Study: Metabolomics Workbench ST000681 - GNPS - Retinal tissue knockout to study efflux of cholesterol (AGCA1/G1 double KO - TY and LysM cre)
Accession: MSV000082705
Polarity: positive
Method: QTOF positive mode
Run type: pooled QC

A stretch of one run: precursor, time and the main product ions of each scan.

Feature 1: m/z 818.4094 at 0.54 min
| m/z | rel. int. |
|---|---|
| 119.0859 | 10 |
| 135.0803 | 3 |
| 219.1748 | 2 |
| 267.1237 | 3 |
| 281.1389 | 5 |
| 387.1815 | 36 |
| 404.2078 | 26 |
| 415.2129 | 100 |
| 432.2392 | 65 |
| 622.3787 | 3 |
| 790.3824 | 2 |
| 818.4128 | 28 |

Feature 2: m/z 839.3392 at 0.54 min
| m/z | rel. int. |
|---|---|
| 387.1813 | 9 |
| 404.2073 | 5 |
| 415.2134 | 30 |
| 425.1374 | 29 |
| 432.2403 | 12 |
| 453.1684 | 100 |
| 818.4095 | 9 |
| 839.3409 | 17 |

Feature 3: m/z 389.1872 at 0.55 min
| m/z | rel. int. |
|---|---|
| 105.0680 | 3 |
| 115.0548 | 4 |
| 135.0434 | 7 |
| 143.0484 | 10 |
| 159.0441 | 3 |
| 171.0425 | 10 |
| 173.0576 | 6 |
| 201.0544 | 79 |
| 209.1173 | 5 |
| 269.1339 | 2 |
| 286.1425 | 100 |
| 389.1856 | 7 |

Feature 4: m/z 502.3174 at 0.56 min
| m/z | rel. int. |
|---|---|
| 88.1125 | 45 |
| 453.1668 | 4 |
| 473.2643 | 65 |
| 502.3150 | 100 |

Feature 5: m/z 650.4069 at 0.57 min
| m/z | rel. int. |
|---|---|
| 119.0843 | 4 |
| 219.1730 | 35 |
| 299.1382 | 100 |
| 415.2130 | 9 |
| 473.2615 | 8 |
| 502.3140 | 40 |
| 516.3282 | 23 |
| 585.2679 | 35 |
| 650.4042 | 51 |

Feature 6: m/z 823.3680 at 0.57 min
| m/z | rel. int. |
|---|---|
| 219.1738 | 19 |
| 299.1379 | 20 |
| 409.1585 | 25 |
| 415.2112 | 5 |
| 437.1912 | 100 |
| 473.2616 | 2 |
| 502.3120 | 10 |
| 516.3322 | 7 |
| 585.2692 | 10 |
| 650.4035 | 29 |
| 823.3626 | 28 |

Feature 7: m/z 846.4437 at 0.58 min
| m/z | rel. int. |
|---|---|
| 119.0851 | 14 |
| 135.0800 | 5 |
| 281.1375 | 15 |
| 295.1178 | 5 |
| 397.2011 | 5 |
| 413.8959 | 3 |
| 415.2102 | 100 |
| 432.2369 | 63 |
| 437.1942 | 5 |
| 823.3723 | 3 |
| 846.4412 | 47 |

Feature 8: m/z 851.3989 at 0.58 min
| m/z | rel. int. |
|---|---|
| 281.1384 | 2 |
| 415.2112 | 16 |
| 435.8047 | 2 |
| 437.1916 | 100 |
| 851.3948 | 65 |

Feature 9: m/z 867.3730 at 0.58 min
| m/z | rel. int. |
|---|---|
| 437.1928 | 26 |
| 451.7286 | 2 |
| 453.1661 | 100 |
| 851.3989 | 3 |
| 867.3706 | 41 |

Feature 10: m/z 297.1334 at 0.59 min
| m/z | rel. int. |
|---|---|
| 121.0286 | 3 |
| 129.0594 | 5 |
| 133.0645 | 100 |
| 137.1012 | 4 |
| 149.0228 | 38 |
| 150.0258 | 31 |
| 206.0874 | 6 |
| 231.2050 | 3 |
| 277.2130 | 14 |
| 279.1216 | 4 |
| 279.2286 | 8 |
| 280.1627 | 8 |
| 280.1875 | 5 |
| 295.1193 | 3 |
| 295.1706 | 6 |
| 295.1865 | 3 |
| 295.2143 | 12 |
| 297.1345 | 12 |

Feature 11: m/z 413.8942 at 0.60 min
| m/z | rel. int. |
|---|---|
| 133.0648 | 100 |
| 135.1169 | 11 |
| 149.0236 | 98 |
| 150.0261 | 73 |
| 151.0738 | 6 |
| 205.0829 | 11 |
| 206.0862 | 23 |
| 277.1126 | 8 |
| 277.2126 | 11 |
| 277.2301 | 8 |
| 280.1613 | 10 |
| 280.1822 | 9 |
| 295.1084 | 12 |
| 295.1223 | 11 |
| 295.1953 | 43 |
| 295.2336 | 24 |
| 297.1340 | 19 |
| 297.2157 | 20 |

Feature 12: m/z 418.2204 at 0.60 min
| m/z | rel. int. |
|---|---|
| 119.0848 | 100 |
| 120.0885 | 98 |
| 121.0926 | 23 |
| 133.0649 | 11 |
| 135.0792 | 10 |
| 136.0837 | 9 |
| 137.0862 | 6 |
| 149.0222 | 13 |
| 150.0262 | 12 |
| 206.0911 | 5 |
| 277.2192 | 10 |
| 279.2292 | 5 |
| 295.1109 | 5 |
| 295.2191 | 5 |
| 297.1352 | 6 |
| 401.2137 | 6 |
| 414.2138 | 7 |
| 418.2245 | 42 |

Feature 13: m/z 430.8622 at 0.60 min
| m/z | rel. int. |
|---|---|
| 119.0859 | 20 |
| 120.0880 | 8 |
| 133.0651 | 100 |
| 135.0830 | 7 |
| 149.0220 | 6 |
| 150.0283 | 6 |
| 151.0782 | 6 |
| 267.1189 | 5 |
| 277.2237 | 7 |
| 279.1298 | 6 |
| 280.1568 | 4 |
| 283.1446 | 5 |
| 295.1113 | 5 |
| 295.2423 | 5 |
| 297.1311 | 29 |
| 401.2065 | 13 |
| 418.2203 | 51 |
| 418.2555 | 8 |

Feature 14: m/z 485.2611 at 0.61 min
| m/z | rel. int. |
|---|---|
| 71.0625 | 23 |
| 119.0858 | 5 |
| 135.0818 | 5 |
| 281.1380 | 4 |
| 283.1399 | 2 |
| 284.1484 | 4 |
| 295.1168 | 3 |
| 297.1391 | 6 |
| 415.2135 | 30 |
| 417.2161 | 3 |
| 418.2202 | 56 |
| 435.1845 | 3 |
| 435.2453 | 12 |
| 443.2061 | 10 |
| 443.2339 | 3 |
| 460.2010 | 2 |
| 460.2670 | 100 |
| 485.2655 | 19 |

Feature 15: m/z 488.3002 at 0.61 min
| m/z | rel. int. |
|---|---|
| 74.0985 | 49 |
| 119.0861 | 4 |
| 281.1396 | 4 |
| 284.1552 | 5 |
| 295.1198 | 3 |
| 297.1292 | 4 |
| 400.2169 | 3 |
| 415.2112 | 26 |
| 418.2224 | 43 |
| 435.1750 | 4 |
| 435.2438 | 7 |
| 443.2095 | 4 |
| 460.2097 | 3 |
| 460.2736 | 72 |
| 485.1486 | 3 |
| 485.2625 | 25 |
| 485.3621 | 3 |
| 488.3007 | 100 |

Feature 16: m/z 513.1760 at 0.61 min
| m/z | rel. int. |
|---|---|
| 99.0926 | 8 |
| 124.9911 | 4 |
| 142.9996 | 3 |
| 277.0745 | 4 |
| 295.0847 | 4 |
| 379.1080 | 3 |
| 415.2073 | 18 |
| 418.2215 | 23 |
| 435.2596 | 3 |
| 443.2082 | 6 |
| 453.1583 | 7 |
| 460.2682 | 41 |
| 468.3630 | 3 |
| 471.1685 | 14 |
| 485.2679 | 16 |
| 485.3722 | 4 |
| 488.2996 | 85 |
| 513.1787 | 100 |

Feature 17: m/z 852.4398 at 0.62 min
| m/z | rel. int. |
|---|---|
| 286.1446 | 6 |
| 437.1924 | 100 |
| 438.1970 | 100 |

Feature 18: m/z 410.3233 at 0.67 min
| m/z | rel. int. |
|---|---|
| 175.1475 | 2 |
| 195.1279 | 4 |
| 215.1802 | 3 |
| 221.1549 | 2 |
| 247.1694 | 3 |
| 261.1838 | 2 |
| 275.2012 | 2 |
| 321.2592 | 3 |
| 339.2686 | 8 |
| 357.2793 | 100 |
| 375.2905 | 10 |
| 393.3203 | 3 |
| 410.3249 | 31 |

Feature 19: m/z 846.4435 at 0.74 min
| m/z | rel. int. |
|---|---|
| 119.0860 | 11 |
| 135.0808 | 4 |
| 281.1391 | 11 |
| 295.1182 | 3 |
| 397.2020 | 3 |
| 415.2114 | 100 |
| 432.2383 | 49 |
| 453.1679 | 3 |
| 846.4431 | 31 |

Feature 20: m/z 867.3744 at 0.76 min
| m/z | rel. int. |
|---|---|
| 437.1932 | 16 |
| 453.1672 | 100 |
| 867.3727 | 19 |

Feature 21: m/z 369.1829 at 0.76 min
| m/z | rel. int. |
|---|---|
| 55.0586 | 4 |
| 59.0595 | 4 |
| 83.0491 | 21 |
| 101.0640 | 5 |
| 128.0606 | 4 |
| 133.0664 | 5 |
| 147.1141 | 4 |
| 175.0099 | 2 |
| 227.0368 | 8 |
| 257.0568 | 15 |
| 313.1194 | 100 |
| 313.1507 | 6 |
| 352.2333 | 5 |
| 369.1873 | 64 |

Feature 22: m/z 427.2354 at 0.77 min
| m/z | rel. int. |
|---|---|
| 59.0623 | 17 |
| 175.0152 | 49 |
| 227.0449 | 5 |
| 231.0806 | 6 |
| 257.0562 | 6 |
| 258.0624 | 4 |
| 275.0677 | 10 |
| 313.1194 | 42 |
| 314.1236 | 14 |
| 331.1303 | 89 |
| 369.1843 | 38 |
| 370.1870 | 17 |
| 386.2089 | 6 |
| 387.1926 | 100 |
| 427.2395 | 19 |

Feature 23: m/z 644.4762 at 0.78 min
| m/z | rel. int. |
|---|---|
| 230.2476 | 100 |
| 331.1308 | 2 |
| 387.1934 | 3 |
| 487.2798 | 15 |
| 487.3360 | 5 |

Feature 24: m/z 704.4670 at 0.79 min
| m/z | rel. int. |
|---|---|
| 230.2476 | 100 |
| 290.2690 | 44 |
| 487.2839 | 6 |
| 644.4564 | 41 |

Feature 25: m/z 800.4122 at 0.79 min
| m/z | rel. int. |
|---|---|
| 119.0854 | 15 |
| 135.0802 | 4 |
| 230.2474 | 33 |
| 281.1362 | 9 |
| 290.2684 | 73 |
| 313.1216 | 12 |
| 369.1803 | 54 |
| 386.2076 | 27 |
| 397.1978 | 3 |
| 415.2101 | 100 |
| 432.2366 | 26 |
| 449.1461 | 3 |
| 487.2758 | 4 |
| 644.4556 | 35 |
| 704.4670 | 6 |
| 704.5118 | 5 |
| 800.4136 | 20 |

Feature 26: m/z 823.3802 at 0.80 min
| m/z | rel. int. |
|---|---|
| 369.1792 | 7 |
| 386.2089 | 3 |
| 409.1746 | 19 |
| 415.2111 | 12 |
| 432.2381 | 3 |
| 437.1931 | 100 |
| 644.4526 | 2 |
| 800.4155 | 2 |
| 823.3790 | 49 |

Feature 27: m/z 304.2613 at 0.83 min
| m/z | rel. int. |
|---|---|
| 91.0544 | 3 |
| 203.1429 | 8 |
| 212.2377 | 8 |
| 219.1746 | 52 |
| 242.2484 | 25 |
| 269.2023 | 2 |
| 287.2126 | 4 |
| 290.2694 | 100 |

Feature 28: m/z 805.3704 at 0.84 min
| m/z | rel. int. |
|---|---|
| 219.1746 | 4 |
| 304.3006 | 6 |
| 391.1757 | 11 |
| 437.1946 | 100 |
| 805.3712 | 31 |

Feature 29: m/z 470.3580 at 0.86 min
| m/z | rel. int. |
|---|---|
| 102.1278 | 3 |
| 133.0851 | 3 |
| 177.1125 | 2 |
| 212.2356 | 4 |
| 230.2468 | 100 |
| 327.1994 | 4 |
| 453.3009 | 2 |
| 453.3383 | 11 |
| 470.3546 | 38 |

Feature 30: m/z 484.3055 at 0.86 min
| m/z | rel. int. |
|---|---|
| 88.1125 | 39 |
| 177.1139 | 4 |
| 230.2477 | 56 |
| 327.2013 | 9 |
| 389.3391 | 8 |
| 403.3591 | 9 |
| 413.3452 | 12 |
| 431.3504 | 22 |
| 435.3412 | 4 |
| 449.3612 | 24 |
| 453.3387 | 31 |
| 467.3206 | 8 |
| 467.3639 | 20 |
| 470.1815 | 9 |
| 470.2365 | 5 |
| 470.2877 | 13 |
| 470.3538 | 73 |
| 484.3100 | 100 |

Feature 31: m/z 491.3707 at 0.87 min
| m/z | rel. int. |
|---|---|
| 59.0628 | 12 |
| 230.2485 | 12 |
| 327.1993 | 4 |
| 389.3346 | 4 |
| 403.3593 | 12 |
| 413.3387 | 12 |
| 431.3512 | 17 |
| 449.3573 | 27 |
| 453.3206 | 4 |
| 453.3454 | 5 |
| 467.3267 | 13 |
| 467.3677 | 16 |
| 470.2906 | 4 |
| 470.3550 | 32 |
| 473.3583 | 6 |
| 484.2098 | 5 |
| 484.3086 | 100 |
| 491.3647 | 17 |

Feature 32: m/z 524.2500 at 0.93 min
| m/z | rel. int. |
|---|---|
| 331.1301 | 7 |
| 365.1359 | 11 |
| 377.0883 | 3 |
| 387.1926 | 5 |
| 395.0997 | 15 |
| 407.1822 | 100 |
| 433.1541 | 4 |
| 450.1523 | 4 |
| 451.1624 | 78 |
| 507.2285 | 5 |

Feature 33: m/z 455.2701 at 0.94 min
| m/z | rel. int. |
|---|---|
| 59.0625 | 100 |
| 130.9372 | 2 |
| 186.9985 | 5 |
| 245.2249 | 2 |
| 263.2384 | 2 |
| 275.1525 | 5 |
| 281.2457 | 5 |
| 299.1219 | 2 |
| 299.1433 | 4 |
| 299.1666 | 2 |
| 299.1839 | 2 |
| 299.2186 | 6 |
| 299.2585 | 25 |

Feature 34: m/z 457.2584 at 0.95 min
| m/z | rel. int. |
|---|---|
| 59.0624 | 28 |
| 119.0847 | 4 |
| 133.1000 | 7 |
| 135.0794 | 4 |
| 161.1310 | 23 |
| 299.2583 | 4 |
| 455.1660 | 15 |
| 455.2526 | 100 |
| 457.2522 | 92 |

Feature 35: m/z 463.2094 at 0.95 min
| m/z | rel. int. |
|---|---|
| 59.0625 | 14 |
| 133.0990 | 3 |
| 161.1313 | 13 |
| 299.2558 | 3 |
| 386.3166 | 3 |
| 409.3158 | 2 |
| 422.3233 | 2 |
| 440.3511 | 3 |
| 455.1595 | 9 |
| 455.2524 | 55 |
| 457.1581 | 3 |
| 457.2523 | 100 |
| 457.3375 | 8 |
| 463.2084 | 35 |

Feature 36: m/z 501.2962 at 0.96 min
| m/z | rel. int. |
|---|---|
| 59.0625 | 6 |
| 119.0843 | 2 |
| 184.0720 | 12 |
| 450.3002 | 10 |
| 468.3084 | 100 |
| 468.3812 | 2 |
| 501.2940 | 19 |

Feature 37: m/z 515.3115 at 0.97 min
| m/z | rel. int. |
|---|---|
| 59.0624 | 19 |
| 119.0852 | 1 |
| 184.0734 | 1 |
| 415.2103 | 1 |
| 419.1843 | 1 |
| 450.2998 | 2 |
| 455.2516 | 1 |
| 457.2545 | 1 |
| 457.2843 | 1 |
| 468.3099 | 20 |
| 468.3916 | 1 |
| 484.3620 | 1 |
| 497.2987 | 1 |
| 501.2163 | 1 |
| 501.2951 | 10 |
| 501.3834 | 5 |
| 515.3121 | 100 |

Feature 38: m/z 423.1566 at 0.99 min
| m/z | rel. int. |
|---|---|
| 59.0623 | 1 |
| 175.0153 | 2 |
| 176.0161 | 1 |
| 219.1759 | 1 |
| 289.1459 | 1 |
| 293.0350 | 2 |
| 294.0386 | 2 |
| 346.0206 | 1 |
| 349.0920 | 5 |
| 350.1013 | 15 |
| 387.3177 | 1 |
| 388.3176 | 1 |
| 391.2376 | 1 |
| 405.1675 | 2 |
| 405.2985 | 1 |
| 405.3381 | 1 |
| 406.1631 | 18 |
| 423.1607 | 100 |

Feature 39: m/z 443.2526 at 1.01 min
| m/z | rel. int. |
|---|---|
| 59.0626 | 49 |
| 119.0849 | 2 |
| 147.1149 | 4 |
| 175.1353 | 2 |
| 176.1386 | 1 |
| 349.1003 | 2 |
| 350.0999 | 5 |
| 389.3405 | 16 |
| 405.1615 | 1 |
| 406.1644 | 6 |
| 407.3527 | 6 |
| 423.1603 | 44 |
| 423.2668 | 4 |
| 423.2894 | 2 |
| 423.3301 | 19 |
| 425.3615 | 5 |
| 426.3165 | 16 |
| 443.2552 | 100 |

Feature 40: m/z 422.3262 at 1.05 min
| m/z | rel. int. |
|---|---|
| 88.1098 | 3 |
| 133.0635 | 5 |
| 159.1162 | 3 |
| 175.0139 | 3 |
| 187.1180 | 2 |
| 256.2647 | 6 |
| 274.2726 | 100 |
| 279.0920 | 6 |
| 319.2584 | 3 |
| 337.1004 | 3 |
| 337.1305 | 20 |
| 337.2199 | 46 |
| 337.2774 | 4 |
| 349.0960 | 10 |
| 355.2190 | 3 |
| 387.2823 | 3 |
| 405.1588 | 8 |
| 422.3252 | 74 |

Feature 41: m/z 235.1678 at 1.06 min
| m/z | rel. int. |
|---|---|
| 57.0715 | 17 |
| 57.0794 | 7 |
| 119.0879 | 7 |
| 123.0409 | 22 |
| 147.1161 | 10 |
| 174.0824 | 3 |
| 179.1081 | 28 |
| 235.1714 | 100 |

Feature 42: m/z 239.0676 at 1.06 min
| m/z | rel. int. |
|---|---|
| 59.0595 | 8 |
| 84.0812 | 3 |
| 85.0380 | 2 |
| 87.0437 | 2 |
| 119.0887 | 10 |
| 128.0379 | 6 |
| 154.0934 | 5 |
| 155.0472 | 3 |
| 156.0686 | 5 |
| 163.0775 | 22 |
| 179.1022 | 21 |
| 179.1133 | 6 |
| 197.0968 | 5 |
| 235.0957 | 6 |
| 235.1695 | 100 |

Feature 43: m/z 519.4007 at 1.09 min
| m/z | rel. int. |
|---|---|
| 124.9975 | 2 |
| 184.0724 | 57 |
| 185.0753 | 3 |
| 415.2130 | 2 |
| 476.3138 | 9 |
| 494.3251 | 100 |
| 500.3148 | 10 |
| 501.2061 | 2 |
| 501.3824 | 2 |

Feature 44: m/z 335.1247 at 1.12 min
| m/z | rel. int. |
|---|---|
| 149.0232 | 20 |
| 205.0845 | 14 |
| 245.0814 | 2 |
| 256.2645 | 30 |
| 283.2615 | 7 |
| 299.2573 | 5 |
| 301.1406 | 71 |
| 301.2452 | 3 |
| 301.2637 | 4 |
| 313.1402 | 16 |
| 313.1694 | 3 |
| 313.2463 | 4 |
| 318.3016 | 100 |
| 335.1239 | 95 |

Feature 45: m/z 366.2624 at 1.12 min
| m/z | rel. int. |
|---|---|
| 88.1128 | 100 |
| 101.0596 | 4 |
| 149.0247 | 6 |
| 205.0863 | 4 |
| 256.2614 | 11 |
| 283.2596 | 2 |
| 299.2512 | 2 |
| 301.1437 | 22 |
| 313.1431 | 4 |
| 318.2997 | 40 |
| 335.1259 | 54 |
| 335.2174 | 2 |
| 335.2537 | 4 |

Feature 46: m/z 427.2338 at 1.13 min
| m/z | rel. int. |
|---|---|
| 59.0625 | 21 |
| 207.0979 | 6 |
| 208.1124 | 3 |
| 263.1305 | 4 |
| 264.1337 | 8 |
| 301.1400 | 6 |
| 318.3031 | 8 |
| 335.1241 | 10 |
| 339.2497 | 3 |
| 366.2553 | 3 |
| 398.2043 | 48 |
| 398.2750 | 3 |
| 398.3268 | 45 |
| 398.3551 | 5 |
| 410.2742 | 3 |
| 419.1834 | 100 |
| 419.3196 | 7 |
| 427.2355 | 25 |

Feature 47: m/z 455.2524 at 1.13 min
| m/z | rel. int. |
|---|---|
| 59.0629 | 100 |
| 207.1039 | 4 |
| 208.1107 | 4 |
| 264.1300 | 7 |
| 318.2970 | 11 |
| 335.1314 | 11 |
| 366.2327 | 3 |
| 381.3158 | 3 |
| 398.2033 | 30 |
| 398.2449 | 5 |
| 398.3298 | 51 |
| 410.2743 | 6 |
| 419.1823 | 87 |
| 419.3174 | 5 |
| 427.2331 | 16 |
| 427.2663 | 14 |
| 427.3087 | 4 |
| 455.2522 | 39 |

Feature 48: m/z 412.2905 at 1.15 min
| m/z | rel. int. |
|---|---|
| 59.0526 | 30 |
| 59.0631 | 23 |
| 175.1327 | 32 |
| 347.2874 | 35 |
| 357.2723 | 38 |
| 359.2956 | 36 |
| 375.2841 | 39 |
| 393.3046 | 49 |
| 395.2682 | 100 |
| 403.1931 | 29 |
| 403.2427 | 27 |
| 403.2847 | 31 |
| 410.2191 | 21 |
| 410.2559 | 38 |
| 410.2734 | 49 |
| 410.2999 | 68 |
| 410.3231 | 38 |
| 412.2943 | 60 |

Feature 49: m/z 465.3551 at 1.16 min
| m/z | rel. int. |
|---|---|
| 233.1826 | 3 |
| 395.2619 | 3 |
| 405.1611 | 5 |
| 423.3325 | 3 |
| 424.3413 | 100 |
| 425.3084 | 13 |
| 440.2752 | 6 |
| 440.3036 | 3 |
| 440.3492 | 9 |
| 442.3472 | 16 |
| 447.3531 | 3 |

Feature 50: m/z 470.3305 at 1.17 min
| m/z | rel. int. |
|---|---|
| 175.1328 | 4 |
| 291.2654 | 4 |
| 389.3373 | 13 |
| 405.1706 | 13 |
| 417.3308 | 7 |
| 423.3269 | 7 |
| 424.3406 | 100 |
| 425.3152 | 13 |
| 435.3449 | 6 |
| 440.3439 | 6 |
| 440.3666 | 4 |
| 442.2749 | 4 |
| 442.3398 | 16 |
| 447.3483 | 4 |
| 453.3571 | 8 |
| 465.2250 | 30 |
| 465.3548 | 8 |
| 470.3317 | 17 |

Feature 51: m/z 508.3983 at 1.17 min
| m/z | rel. int. |
|---|---|
| 184.0716 | 43 |
| 299.2602 | 3 |
| 389.3458 | 3 |
| 405.1678 | 2 |
| 424.3387 | 16 |
| 425.3055 | 2 |
| 435.3445 | 2 |
| 447.3409 | 4 |
| 453.3570 | 3 |
| 464.3111 | 8 |
| 465.2246 | 5 |
| 465.3681 | 2 |
| 470.3344 | 3 |
| 473.3536 | 2 |
| 482.3219 | 100 |
| 491.3772 | 4 |

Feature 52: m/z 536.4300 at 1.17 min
| m/z | rel. int. |
|---|---|
| 184.0721 | 19 |
| 279.2309 | 4 |
| 389.3416 | 5 |
| 424.3412 | 15 |
| 425.3166 | 4 |
| 447.3412 | 5 |
| 449.1487 | 3 |
| 455.3581 | 3 |
| 464.3100 | 6 |
| 465.2332 | 5 |
| 470.3226 | 4 |
| 473.3695 | 6 |
| 482.3219 | 100 |
| 491.3753 | 5 |
| 501.3984 | 7 |
| 508.3749 | 6 |
| 519.2187 | 4 |
| 519.2443 | 4 |

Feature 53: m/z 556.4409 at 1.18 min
| m/z | rel. int. |
|---|---|
| 124.9988 | 2 |
| 184.0725 | 52 |
| 526.3226 | 14 |
| 544.3394 | 100 |

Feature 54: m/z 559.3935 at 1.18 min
| m/z | rel. int. |
|---|---|
| 184.0731 | 16 |
| 521.4189 | 3 |
| 526.3288 | 13 |
| 544.3394 | 100 |
| 556.3703 | 3 |
| 556.4568 | 4 |
| 559.3935 | 14 |

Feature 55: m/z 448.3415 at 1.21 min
| m/z | rel. int. |
|---|---|
| 85.0287 | 2 |
| 135.0798 | 4 |
| 171.1173 | 2 |
| 199.0746 | 12 |
| 199.1130 | 4 |
| 207.1036 | 14 |
| 263.1245 | 13 |
| 281.2495 | 2 |
| 299.1617 | 16 |
| 391.2460 | 3 |
| 397.2002 | 78 |
| 397.2600 | 2 |
| 397.3295 | 3 |
| 399.2123 | 10 |
| 399.2506 | 41 |
| 399.3096 | 3 |
| 399.3313 | 8 |
| 448.3409 | 100 |

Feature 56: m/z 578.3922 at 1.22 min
| m/z | rel. int. |
|---|---|
| 184.0731 | 15 |
| 502.3272 | 5 |
| 507.2495 | 16 |
| 520.3392 | 100 |
| 526.2947 | 3 |
| 566.3226 | 27 |
| 578.3920 | 12 |

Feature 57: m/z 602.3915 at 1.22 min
| m/z | rel. int. |
|---|---|
| 184.0728 | 18 |
| 502.3299 | 3 |
| 507.2470 | 2 |
| 520.3408 | 43 |
| 526.3282 | 5 |
| 531.2477 | 16 |
| 544.3391 | 100 |
| 566.3220 | 5 |
| 578.3899 | 4 |
| 590.3202 | 30 |
| 602.3926 | 14 |

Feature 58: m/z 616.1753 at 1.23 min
| m/z | rel. int. |
|---|---|
| 184.0723 | 16 |
| 520.3333 | 25 |
| 526.3297 | 6 |
| 531.2467 | 8 |
| 544.3395 | 100 |
| 557.1649 | 3 |
| 566.3194 | 2 |
| 590.3223 | 14 |
| 602.3422 | 2 |
| 602.3911 | 7 |
| 616.1758 | 23 |

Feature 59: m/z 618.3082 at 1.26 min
| m/z | rel. int. |
|---|---|
| 104.1081 | 2 |
| 319.1938 | 2 |
| 337.2071 | 5 |
| 439.1900 | 1 |
| 443.1893 | 2 |
| 473.1954 | 4 |
| 483.2473 | 21 |
| 499.2213 | 12 |
| 502.2608 | 8 |
| 541.4009 | 2 |
| 542.3203 | 31 |
| 558.2928 | 60 |
| 558.4146 | 5 |
| 618.3079 | 100 |

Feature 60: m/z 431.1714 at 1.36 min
| m/z | rel. int. |
|---|---|
| 57.0727 | 5 |
| 59.0639 | 3 |
| 121.1048 | 2 |
| 133.1003 | 2 |
| 147.0175 | 3 |
| 147.1141 | 8 |
| 159.0769 | 2 |
| 211.0485 | 2 |
| 215.1440 | 5 |
| 223.0499 | 15 |
| 243.0175 | 5 |
| 271.2015 | 8 |
| 279.1099 | 4 |
| 319.0482 | 9 |
| 335.1624 | 3 |
| 335.1826 | 7 |
| 375.1133 | 22 |
| 431.1752 | 100 |

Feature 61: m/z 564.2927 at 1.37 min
| m/z | rel. int. |
|---|---|
| 119.0848 | 6 |
| 133.0642 | 3 |
| 184.0727 | 23 |
| 279.1177 | 3 |
| 413.1937 | 4 |
| 431.1731 | 14 |
| 461.1996 | 6 |
| 473.3695 | 5 |
| 490.3279 | 7 |
| 491.3738 | 3 |
| 508.3385 | 100 |
| 547.2688 | 11 |
| 564.2950 | 7 |

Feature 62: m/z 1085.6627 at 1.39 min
| m/z | rel. int. |
|---|---|
| 542.3215 | 6 |
| 547.3347 | 14 |
| 566.3190 | 5 |
| 570.3537 | 10 |
| 624.3210 | 2 |
| 715.5226 | 2 |
| 732.5468 | 100 |
| 1085.6580 | 62 |

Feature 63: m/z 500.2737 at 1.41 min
| m/z | rel. int. |
|---|---|
| 175.1312 | 2 |
| 306.2792 | 4 |
| 337.2720 | 51 |
| 439.2195 | 3 |
| 457.2301 | 18 |
| 460.2794 | 20 |
| 478.2913 | 100 |
| 483.3549 | 6 |
| 500.2722 | 36 |

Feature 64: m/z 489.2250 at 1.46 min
| m/z | rel. int. |
|---|---|
| 59.0621 | 5 |
| 283.1753 | 3 |
| 313.2717 | 16 |
| 341.2706 | 5 |
| 400.3401 | 100 |
| 437.3442 | 6 |
| 454.2988 | 19 |
| 454.3591 | 5 |
| 454.3857 | 4 |
| 489.2284 | 10 |

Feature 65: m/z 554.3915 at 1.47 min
| m/z | rel. int. |
|---|---|
| 184.0728 | 24 |
| 478.3287 | 6 |
| 496.3393 | 100 |
| 520.3398 | 10 |
| 554.3931 | 13 |

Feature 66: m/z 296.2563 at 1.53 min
| m/z | rel. int. |
|---|---|
| 59.0505 | 3 |
| 121.0293 | 7 |
| 149.0230 | 100 |
| 205.0857 | 15 |
| 279.1629 | 14 |

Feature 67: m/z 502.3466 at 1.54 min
| m/z | rel. int. |
|---|---|
| 184.0730 | 11 |
| 185.0765 | 7 |
| 186.0779 | 10 |
| 187.0831 | 3 |
| 415.3550 | 5 |
| 433.3659 | 6 |
| 443.2703 | 9 |
| 469.3861 | 7 |
| 481.3376 | 8 |
| 485.3485 | 3 |
| 499.3501 | 100 |
| 502.3507 | 39 |

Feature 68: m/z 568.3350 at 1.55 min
| m/z | rel. int. |
|---|---|
| 104.1077 | 2 |
| 371.2299 | 16 |
| 498.3466 | 12 |
| 509.2615 | 25 |
| 521.4221 | 11 |
| 522.3558 | 5 |
| 534.2933 | 5 |
| 539.4238 | 4 |
| 556.4434 | 52 |
| 561.3984 | 100 |
| 568.3376 | 68 |

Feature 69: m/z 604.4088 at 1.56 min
| m/z | rel. int. |
|---|---|
| 133.0867 | 3 |
| 177.1107 | 3 |
| 184.0717 | 3 |
| 415.2549 | 31 |
| 437.2028 | 3 |
| 459.2484 | 5 |
| 496.3401 | 6 |
| 518.3224 | 9 |
| 546.3556 | 24 |
| 561.3986 | 3 |
| 568.3451 | 5 |
| 583.4423 | 4 |
| 600.3064 | 2 |
| 600.3304 | 3 |
| 600.4694 | 100 |
| 604.4045 | 4 |

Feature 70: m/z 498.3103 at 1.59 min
| m/z | rel. int. |
|---|---|
| 86.0971 | 4 |
| 104.1074 | 22 |
| 105.1103 | 10 |
| 106.1123 | 3 |
| 124.9993 | 6 |
| 184.0729 | 100 |
| 185.0759 | 48 |
| 186.0771 | 38 |
| 314.2771 | 3 |
| 315.2785 | 7 |
| 421.2622 | 3 |
| 426.3581 | 17 |
| 478.3295 | 3 |
| 480.3352 | 67 |
| 496.7604 | 6 |

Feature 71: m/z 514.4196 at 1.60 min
| m/z | rel. int. |
|---|---|
| 184.0732 | 24 |
| 185.0761 | 11 |
| 186.0773 | 9 |
| 315.2801 | 3 |
| 328.2048 | 3 |
| 329.2091 | 3 |
| 480.3367 | 15 |
| 498.3464 | 100 |
| 514.4226 | 14 |

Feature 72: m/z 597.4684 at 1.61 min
| m/z | rel. int. |
|---|---|
| 184.0727 | 18 |
| 327.1996 | 4 |
| 328.2033 | 10 |
| 329.2060 | 12 |
| 443.3795 | 4 |
| 461.3967 | 3 |
| 478.3276 | 4 |
| 480.3363 | 12 |
| 496.3395 | 88 |
| 497.3342 | 4 |
| 497.3586 | 6 |
| 497.3986 | 6 |
| 498.3464 | 100 |
| 514.3582 | 5 |
| 514.4241 | 55 |
| 518.3229 | 5 |
| 535.2999 | 3 |
| 597.4674 | 28 |

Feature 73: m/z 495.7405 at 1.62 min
| m/z | rel. int. |
|---|---|
| 86.0974 | 3 |
| 104.1075 | 19 |
| 125.0002 | 6 |
| 184.0732 | 100 |
| 258.1088 | 3 |
| 313.2739 | 7 |
| 419.2571 | 2 |
| 478.3301 | 42 |

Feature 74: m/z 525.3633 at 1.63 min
| m/z | rel. int. |
|---|---|
| 133.0858 | 3 |
| 177.1113 | 4 |
| 184.0730 | 5 |
| 185.0773 | 2 |
| 186.0781 | 4 |
| 327.2027 | 43 |
| 495.3884 | 13 |
| 496.3448 | 7 |
| 512.4161 | 100 |
| 525.3643 | 22 |
